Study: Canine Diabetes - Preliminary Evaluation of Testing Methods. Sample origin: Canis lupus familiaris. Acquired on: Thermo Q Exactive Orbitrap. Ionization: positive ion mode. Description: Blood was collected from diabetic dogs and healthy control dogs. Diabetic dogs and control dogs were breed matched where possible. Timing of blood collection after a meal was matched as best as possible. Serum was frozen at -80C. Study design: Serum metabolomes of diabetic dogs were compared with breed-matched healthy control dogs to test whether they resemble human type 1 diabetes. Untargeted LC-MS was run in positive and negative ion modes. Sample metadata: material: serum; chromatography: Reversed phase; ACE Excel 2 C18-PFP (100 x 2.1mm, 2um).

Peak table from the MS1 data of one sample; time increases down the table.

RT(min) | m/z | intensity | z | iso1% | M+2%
0.63 | 170.9568 | 5.9e5 | - | - | -
0.63 | 204.9566 | 4.3e5 | 1 | 13 | 14
0.63 | 168.9661 | 2.9e5 | - | - | -
0.63 | 193.9732 | 2.2e5 | - | - | -
0.63 | 236.9060 | 1.9e5 | - | - | -
0.63 | 356.9081 | 8.2e5 | - | - | -
0.63 | 196.9608 | 6.1e5 | - | - | -
0.63 | 424.8954 | 5.7e5 | - | - | -
0.63 | 156.0419 | 3.7e5 | - | - | -
0.63 | 156.9483 | 3.4e5 | - | - | -
0.63 | 272.9437 | 3.2e5 | - | - | -
0.63 | 492.8830 | 3.2e5 | - | - | -
0.63 | 560.8701 | 2.5e5 | - | - | -
0.63 | 134.9662 | 2.4e5 | - | - | -
0.63 | 304.8939 | 2.0e5 | - | - | -
0.63 | 340.9307 | 1.8e5 | - | - | -
0.63 | 628.8580 | 2.0e5 | - | - | -
0.63 | 696.8445 | 1.8e5 | - | - | -
0.63 | 118.9715 | 1.6e5 | - | - | -
0.64 | 395.0377 | 1.7e5 | - | - | -
0.64 | 224.9352 | 1.8e5 | - | - | -
0.64 | 704.8657 | 2.1e5 | - | - | -
0.64 | 531.0122 | 1.8e5 | - | - | -
0.64 | 567.3892 | 1.6e5 | - | - | -
0.65 | 600.8808 | 1.1e6 | 1 | 8 | -
0.65 | 105.0422 | 3.5e5 | - | - | -
0.65 | 608.8687 | 3.4e5 | 1 | 22 | -
0.65 | 165.0883 | 2.7e5 | - | - | -
0.65 | 137.0569 | 2.3e5 | - | - | -
0.65 | 121.0370 | 2.1e5 | - | - | -
0.65 | 873.3315 | 1.8e5 | 2 | 57 | -
0.65 | 974.8121 | 1.2e6 | 1 | 19 | 6
0.65 | 736.8558 | 1.0e6 | - | - | -
0.65 | 91.9798 | 9.1e5 | - | - | -
0.65 | 804.8432 | 8.1e5 | 1 | 10 | -
0.65 | 676.8556 | 4.6e5 | 1 | 17 | -
0.65 | 940.8182 | 4.6e5 | 1 | 15 | -
0.65 | 778.8370 | 3.7e5 | - | - | -
0.65 | 744.8429 | 3.1e5 | - | - | -
0.65 | 710.8495 | 3.1e5 | 1 | 26 | -
